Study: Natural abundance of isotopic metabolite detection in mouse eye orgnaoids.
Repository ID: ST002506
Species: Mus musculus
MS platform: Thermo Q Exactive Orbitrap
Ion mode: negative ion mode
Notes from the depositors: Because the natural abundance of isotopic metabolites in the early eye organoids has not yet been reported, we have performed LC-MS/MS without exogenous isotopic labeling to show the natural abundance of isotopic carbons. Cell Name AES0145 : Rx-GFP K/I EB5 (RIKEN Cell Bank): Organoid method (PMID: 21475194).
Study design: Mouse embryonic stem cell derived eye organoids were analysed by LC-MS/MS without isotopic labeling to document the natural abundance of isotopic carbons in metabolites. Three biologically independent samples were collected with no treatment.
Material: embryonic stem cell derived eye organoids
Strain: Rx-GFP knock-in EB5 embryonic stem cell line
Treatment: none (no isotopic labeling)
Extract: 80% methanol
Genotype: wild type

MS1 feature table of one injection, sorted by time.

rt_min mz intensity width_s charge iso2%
10.71 156.984 2.6e5 8 - -
10.71 147.068 2.4e5 20 - -
10.71 479.969 1.8e5 10 - -
10.71 156.938 1.7e5 18 - -
10.71 175.036 1.5e5 10 - -
10.71 217.012 1.5e5 24 - -
10.71 104.032 1.5e5 20 - -
10.71 215.052 1.5e5 23 - -
10.71 436.946 1.4e5 8 - -
10.71 346.127 1.2e5 24 - -
10.71 143.979 1.1e5 12 - -
10.71 577.947 9.4e4 7 - -
10.71 121.051 6.7e4 49 - -
10.71 264.094 5.1e4 12 - -
10.74 251.989 5.3e5 10 - -
10.74 284.015 4.3e5 11 - -
10.74 381.992 3.7e5 8 - -
10.74 349.967 2.6e5 7 - -
10.74 130.051 2.5e5 18 - -
10.74 532.924 2.3e5 8 - -
10.74 89.034 2.2e5 11 - -
10.74 294.960 1.6e5 8 - -
10.74 392.938 1.5e5 10 - -
10.74 561.974 1.5e5 8 - -
10.74 272.086 1.4e5 11 - -
10.74 366.982 9.3e4 8 - -
10.74 245.075 7.4e4 8 - -
10.74 518.949 7.2e4 8 - -
10.74 246.041 7.0e4 15 - -
10.74 311.026 6.2e4 21 - -
10.77 516.951 4.2e5 8 - -
10.77 216.049 3.8e5 15 - -
10.77 463.995 3.3e5 8 - -
10.77 398.120 2.2e5 13 - -
10.77 333.992 2.1e5 10 - -
10.77 240.992 1.9e5 12 - -
10.77 376.964 1.3e5 10 - -
10.77 394.029 1.3e5 15 - -
10.77 154.012 1.1e5 13 - -
10.77 496.097 1.0e5 8 - -
10.77 431.970 1.0e5 7 - -
10.77 381.007 9.8e4 31 - -
10.77 161.994 7.8e4 8 - -
10.79 89.048 6.0e5 15 - -
10.79 366.019 4.6e5 11 - -
10.79 236.015 4.2e5 13 - -
10.79 214.033 2.9e5 12 - -
10.79 545.997 2.1e5 8 - -
10.79 269.004 1.6e5 21 - -
10.79 628.004 1.3e5 11 - -
10.79 448.985 1.1e5 18 - -
10.79 415.996 1.0e5 11 - -
10.79 480.123 9.0e4 10 - -
10.79 530.987 7.1e4 13 - -
10.79 393.030 6.7e4 10 - -
10.79 116.046 6.3e4 10 - -
10.79 187.097 6.1e4 11 - -
10.82 448.022 3.7e5 11 - -
10.82 598.954 3.0e5 11 1 18
10.82 680.962 2.3e5 13 - -
10.82 130.082 2.0e5 36 - -
10.82 309.068 1.4e5 10 - -
10.82 458.967 1.1e5 19 - -
10.82 710.009 9.6e4 10 - -
10.82 221.104 7.1e4 60 - -
10.82 778.941 6.3e4 6 - -
10.85 664.985 6.9e5 23 1 -
10.85 141.009 5.4e5 8 - -
10.85 296.052 5.4e5 19 - -
10.85 200.054 5.1e5 18 - -
10.85 213.049 3.6e5 16 - -
10.85 156.028 3.0e5 28 - -
10.85 530.024 2.9e5 13 - -
10.85 141.008 2.9e5 15 - -
10.85 351.008 2.6e5 26 - -
10.85 596.054 2.0e5 18 - -
10.85 612.030 1.9e5 15 - -
10.85 328.059 1.9e5 34 - -
10.85 762.967 1.7e5 15 - -
10.85 250.031 1.5e5 15 - -
10.85 318.019 1.5e5 13 - -
10.85 694.035 1.5e5 11 - -
10.85 116.067 1.3e5 26 - -
10.85 776.041 1.2e5 10 - -
10.85 688.949 1.1e5 23 - -
10.85 476.032 1.1e5 13 - -
10.85 391.071 9.7e4 11 - -
10.85 238.031 8.7e4 16 - -
10.85 747.991 7.7e4 24 - -
10.85 679.025 7.6e4 23 - -
10.85 152.072 5.3e4 18 - -
10.85 228.118 4.6e4 18 - -
10.88 432.048 5.3e5 16 1 -
10.88 514.050 2.7e5 18 - -
10.88 433.011 2.7e5 26 - -
10.88 239.997 1.6e5 20 - -
10.88 400.022 1.3e5 10 - -
10.88 606.942 1.2e5 15 - -
10.88 678.061 1.1e5 16 - -
10.88 295.052 1.1e5 11 - -
10.88 748.993 9.9e4 19 - -
10.88 558.037 9.2e4 10 - -
10.88 282.057 8.5e4 21 - -
10.88 388.985 8.1e4 21 - -
10.88 332.034 7.9e4 11 - -
10.88 377.056 6.6e4 10 - -
10.88 119.025 6.3e4 24 - -
10.90 141.061 7.7e5 11 - -
10.90 180.067 5.7e5 11 - -
10.90 88.936 2.9e5 31 - -
10.90 378.055 2.8e5 15 - -
10.90 460.058 1.9e5 18 - -
10.90 173.032 1.2e5 104 - -
10.90 410.062 9.9e4 26 - -
10.90 760.066 7.4e4 13 - -
10.90 63.003 5.0e4 11 - -
10.93 302.533 7.3e5 15 2 -
10.93 606.075 4.9e5 13 1 -
10.93 628.058 4.7e5 13 1 -
10.93 89.002 4.6e5 10 - -
10.93 442.992 2.5e5 26 - -
10.93 844.970 1.4e5 13 - -
10.93 115.049 9.2e4 70 - -
10.93 132.094 7.1e4 55 - -
10.93 153.017 5.9e4 16 - -
10.96 486.007 5.0e5 28 - -
10.96 710.064 2.7e5 11 1 -
10.96 515.013 1.7e5 24 - -
10.96 542.060 1.4e5 18 - -
10.96 624.067 1.1e5 11 - -
10.96 130.128 1.1e5 10 - -
10.96 334.050 1.1e5 13 - -
10.96 362.081 7.3e4 26 - -
10.96 526.989 6.3e4 11 - -
10.96 211.034 6.1e4 11 - -
10.96 504.055 5.9e4 11 - -
10.98 155.066 3.2e5 75 - -
10.98 400.072 1.6e5 23 - -
10.98 732.048 1.4e5 13 - -
10.98 717.047 1.4e5 19 - -
10.98 346.056 9.0e4 29 - -
10.98 323.004 8.3e4 18 - -
10.98 438.028 8.1e4 18 - -
10.98 171.041 7.0e4 18 - -
10.98 305.167 6.6e4 18 - -
10.98 172.022 6.5e4 15 - -
10.98 553.014 5.1e4 15 - -
10.98 171.047 4.8e4 10 - -
11.01 140.998 3.3e5 13 - -
11.01 201.038 2.7e5 50 - -
11.01 141.033 2.4e5 26 - -
11.01 130.051 2.3e5 31 - -
11.01 256.041 1.8e5 28 - -
11.01 821.008 1.7e5 19 - -
11.01 223.029 1.7e5 42 - -
11.01 597.017 1.4e5 29 - -
11.01 305.038 1.4e5 24 - -
11.01 584.981 1.3e5 23 - -
11.01 176.044 1.3e5 23 - -
11.01 482.075 1.2e5 79 - -
11.01 463.009 1.1e5 26 - -
11.01 211.059 1.0e5 29 - -
11.01 252.046 9.8e4 29 - -
11.01 157.012 9.4e4 36 - -
11.01 343.091 9.1e4 15 - -
11.01 374.014 8.8e4 21 - -
11.01 285.026 7.5e4 71 - -
11.01 761.030 6.8e4 18 - -
11.01 112.986 6.7e4 23 - -
11.01 564.079 6.2e4 21 - -
11.01 278.062 6.1e4 13 - -
11.01 252.039 5.0e4 13 - -
11.04 417.037 6.5e5 24 1 -
11.04 283.028 4.9e5 75 - -
11.04 140.970 4.6e5 16 - -
11.04 656.999 3.1e5 21 - -
11.04 487.002 2.9e5 28 - -
11.04 754.980 2.1e5 26 1 -
11.04 581.043 1.8e5 21 - -
11.04 305.041 1.8e5 27 - -
11.04 116.063 1.7e5 16 - -
11.04 82.003 1.5e5 19 - -
11.04 529.037 1.5e5 24 - -
11.04 338.044 1.4e5 19 - -
11.04 666.985 1.1e5 16 - -
11.04 663.048 1.1e5 21 - -
11.04 148.071 1.1e5 32 - -
11.04 204.048 1.0e5 26 - -
11.04 281.163 9.5e4 54 - -
11.04 852.958 8.3e4 19 - -
11.04 406.002 4.6e4 19 - -
11.07 813.021 4.7e5 23 1 15
11.07 746.990 4.2e5 24 - -
11.07 447.035 3.2e5 21 1 -
11.07 258.047 2.5e5 19 - -
11.07 142.022 2.5e5 52 - -
11.07 828.994 2.1e5 24 - -
11.07 879.051 1.9e5 21 - -
11.07 340.051 1.9e5 21 - -
11.07 223.011 1.5e5 26 - -
